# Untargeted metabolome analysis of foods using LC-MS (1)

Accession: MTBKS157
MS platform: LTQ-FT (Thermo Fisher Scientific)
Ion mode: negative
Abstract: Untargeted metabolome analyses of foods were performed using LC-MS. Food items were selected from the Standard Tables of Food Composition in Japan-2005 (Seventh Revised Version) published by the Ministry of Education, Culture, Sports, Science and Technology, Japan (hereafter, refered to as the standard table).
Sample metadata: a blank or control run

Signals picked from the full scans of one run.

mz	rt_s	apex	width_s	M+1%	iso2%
460.346	1100	6.2e2	24	-	-
690.551	1103	8.4e2	12	-	-
394.578	1105	6.4e2	18	-	-
690.532	1112	1.6e3	20	-	-
1381.030	1112	8.0e2	38	-	-
460.358	1112	6.0e2	40	-	-
502.209	1117	6.2e2	27	-	-
1104.832	1117	5.2e2	18	-	-
394.594	1122	7.4e2	42	-	-
920.680	1132	6.4e2	34	-	-
690.522	1134	1.3e3	20	-	-
552.420	1134	9.1e2	27	-	-
394.585	1134	7.2e2	25	-	-
690.503	1137	1.5e3	40	-	-
552.405	1137	9.4e2	44	-	-
460.340	1137	5.5e2	46	-	-
424.950	1145	6.2e2	26	-	-
690.563	1147	1.4e3	13	-	-
613.836	1147	1.3e3	10	-	-
552.453	1150	8.2e2	10	-	-
424.967	1150	6.6e2	13	-	-
552.442	1153	1.1e3	25	-	-
424.959	1153	8.3e2	23	-	-
394.608	1153	7.5e2	10	-	-
613.824	1155	1.5e3	23	-	-
460.370	1155	6.1e2	50	-	-
502.222	1155	6.0e2	22	-	-
613.791	1157	9.7e2	12	-	-
552.418	1157	6.8e2	15	-	-
424.941	1157	6.1e2	17	-	-
394.604	1165	7.5e2	17	-	-
690.528	1170	1.5e3	21	-	-
613.805	1170	1.4e3	18	-	-
460.358	1170	6.0e2	23	-	-
1104.827	1170	5.9e2	29	-	-
920.697	1170	5.5e2	34	-	-
502.203	1170	5.2e2	60	-	-
394.592	1172	7.7e2	16	-	-
552.434	1175	1.2e3	63	-	-
424.954	1175	9.7e2	58	-	-
394.598	1175	9.3e2	52	-	-
1381.054	1175	8.3e2	68	-	-
920.717	1175	6.1e2	23	-	-
789.190	1178	1.1e3	10	-	-
190.928	1180	8.4e2	11	-	-
307.856	1180	6.4e2	11	-	-
613.836	1184	6.9e2	17	-	-
552.452	1184	5.9e2	15	-	-
690.552	1187	1.5e3	20	-	-
613.824	1187	1.4e3	17	-	-
552.443	1187	9.1e2	17	-	-
424.958	1187	7.4e2	19	-	-
690.540	1195	1.6e3	30	-	-
613.815	1195	1.5e3	23	-	-
789.185	1195	1.1e3	20	-	-
394.602	1195	6.7e2	32	-	-
502.214	1195	6.0e2	23	-	-
552.425	1197	9.9e2	16	-	-
613.793	1197	6.8e2	22	-	-
690.512	1197	5.5e2	18	-	-
690.529	1199	1.6e3	11	-	-
613.805	1199	1.5e3	13	-	-
789.171	1199	1.1e3	15	-	-
424.946	1199	7.6e2	20	-	-
394.593	1199	7.3e2	16	-	-
460.356	1199	6.3e2	21	-	-
552.445	1205	8.2e2	16	-	-
564.722	1210	5.5e2	1304	-	-
336.858	1213	7.4e2	16	-	-
690.568	1216	1.3e3	23	-	-
789.217	1216	9.7e2	13	-	-
552.459	1216	7.9e2	24	-	-
394.618	1216	6.5e2	17	-	-
613.847	1219	1.1e3	16	-	-
613.854	1221	1.4e3	20	-	-
789.233	1221	1.1e3	21	-	-
424.979	1221	7.7e2	17	-	-
424.961	1224	9.1e2	37	-	-
613.826	1226	1.6e3	23	-	-
845.084	1226	7.0e2	1316	-	-
460.372	1226	6.9e2	25	-	-
340.835	1226	5.3e2	26	-	-
483.724	1230	5.9e2	1309	-	-
502.225	1230	5.2e2	15	-	-
613.809	1236	1.6e3	14	-	-
690.531	1236	1.6e3	11	-	-
789.175	1236	1.2e3	27	-	-
552.429	1236	1.1e3	8	-	-
394.594	1236	9.8e2	19	-	-
424.945	1236	9.7e2	27	-	-
690.543	1242	1.6e3	47	-	-
613.817	1242	1.5e3	18	-	-
789.188	1242	1.2e3	18	-	-
552.439	1242	1.2e3	16	-	-
460.367	1242	6.8e2	45	-	-
502.218	1242	6.5e2	30	-	-
920.714	1242	5.4e2	18	-	-
424.954	1244	1.0e3	37	-	-
559.453	1247	6.2e2	1296	-	-
424.948	1249	6.7e2	24	-	-
690.518	1254	1.5e3	19	-	-
613.795	1254	1.4e3	14	-	-
424.936	1254	6.9e2	19	-	-
789.158	1257	1.1e3	19	-	-
552.413	1257	9.1e2	21	-	-
394.601	1260	9.9e2	57	-	-
552.448	1265	8.7e2	18	-	-
1104.851	1271	6.1e2	42	-	-
613.819	1273	1.5e3	13	-	-
552.438	1273	1.1e3	21	-	-
394.604	1273	5.3e2	18	-	-
613.833	1275	8.3e2	27	-	-
394.608	1275	6.9e2	18	-	-
613.789	1284	1.5e3	16	-	-
552.410	1284	1.1e3	16	-	-
394.582	1284	8.9e2	16	-	-
424.934	1286	8.6e2	16	-	-
1380.983	1286	8.6e2	18	-	-
552.428	1289	1.1e3	24	-	-
613.795	1294	1.5e3	19	-	-
552.418	1294	1.0e3	12	-	-
424.939	1294	7.9e2	22	-	-
502.199	1294	5.9e2	17	-	-
394.585	1296	8.2e2	48	-	-
690.546	1301	1.4e3	19	-	-
613.819	1301	1.4e3	15	-	-
394.601	1301	6.8e2	20	-	-
690.529	1306	1.7e3	48	-	-
613.805	1306	1.5e3	25	-	-
394.593	1306	8.5e2	25	-	-
1104.804	1311	5.5e2	40	-	-
424.931	1314	6.7e2	34	-	-
613.787	1319	1.5e3	20	-	-
690.492	1323	1.3e3	12	-	-
613.774	1323	1.2e3	7	-	-
789.129	1323	1.0e3	12	-	-
552.399	1323	7.2e2	10	-	-
394.575	1323	5.5e2	34	-	-
920.666	1326	5.6e2	30	-	-
613.824	1331	1.1e3	26	-	-
690.529	1333	1.5e3	46	-	-
690.538	1333	1.4e3	27	-	-
789.184	1333	1.1e3	24	-	-
613.805	1336	1.3e3	24	-	-
920.683	1336	6.1e2	72	-	-
394.596	1339	8.7e2	14	-	-
424.950	1339	7.4e2	19	-	-
613.831	1345	6.2e2	22	-	-
424.961	1345	5.6e2	17	-	-
690.518	1350	1.6e3	32	-	-
789.160	1350	1.1e3	30	-	-
424.938	1350	7.0e2	55	-	-
460.350	1350	6.0e2	69	-	-
613.776	1352	6.3e2	21	-	-
690.493	1352	5.7e2	21	-	-
394.587	1358	8.9e2	44	-	-
1380.995	1358	8.2e2	18	-	-
424.941	1358	8.2e2	11	-	-
1104.822	1358	6.0e2	35	-	-
789.173	1363	1.2e3	43	-	-
552.429	1363	9.4e2	38	-	-
424.948	1363	8.1e2	14	-	-
690.547	1369	1.5e3	19	-	-
613.820	1372	1.5e3	24	-	-
552.441	1372	1.0e3	19	-	-
394.602	1372	9.3e2	13	-	-
424.956	1372	8.7e2	29	-	-
502.215	1377	5.6e2	37	-	-
424.951	1379	7.9e2	42	-	-
1381.024	1382	8.3e2	51	-	-
690.513	1385	1.4e3	40	-	-
394.597	1387	7.8e2	40	-	-
424.931	1390	6.6e2	21	-	-
394.580	1390	6.5e2	21	-	-
460.342	1390	5.6e2	18	-	-
394.575	1390	5.5e2	23	-	-
424.926	1390	5.3e2	16	-	-
690.504	1400	1.4e3	18	-	-
789.144	1400	1.1e3	21	-	-
789.191	1411	1.0e3	21	-	-
613.830	1411	7.7e2	16	-	-
1348.933	1413	5.7e2	34	-	-
336.858	1413	5.5e2	13	-	-
340.835	1413	5.5e2	19	-	-
424.950	1419	8.7e2	44	-	-
394.602	1419	7.3e2	37	-	-
690.506	1421	1.5e3	13	-	-
613.785	1421	1.5e3	13	-	-
394.580	1421	8.0e2	23	-	-
460.341	1421	5.2e2	21	-	-
552.419	1424	1.0e3	21	-	-
789.154	1427	1.1e3	22	-	-
460.350	1429	7.0e2	22	-	-
690.517	1431	1.7e3	28	-	-
424.939	1431	9.2e2	17	-	-
502.199	1431	5.9e2	17	-	-
690.541	1441	1.5e3	19	-	-
613.815	1441	1.4e3	23	-	-
552.435	1441	9.8e2	19	-	-
394.597	1441	8.6e2	21	-	-
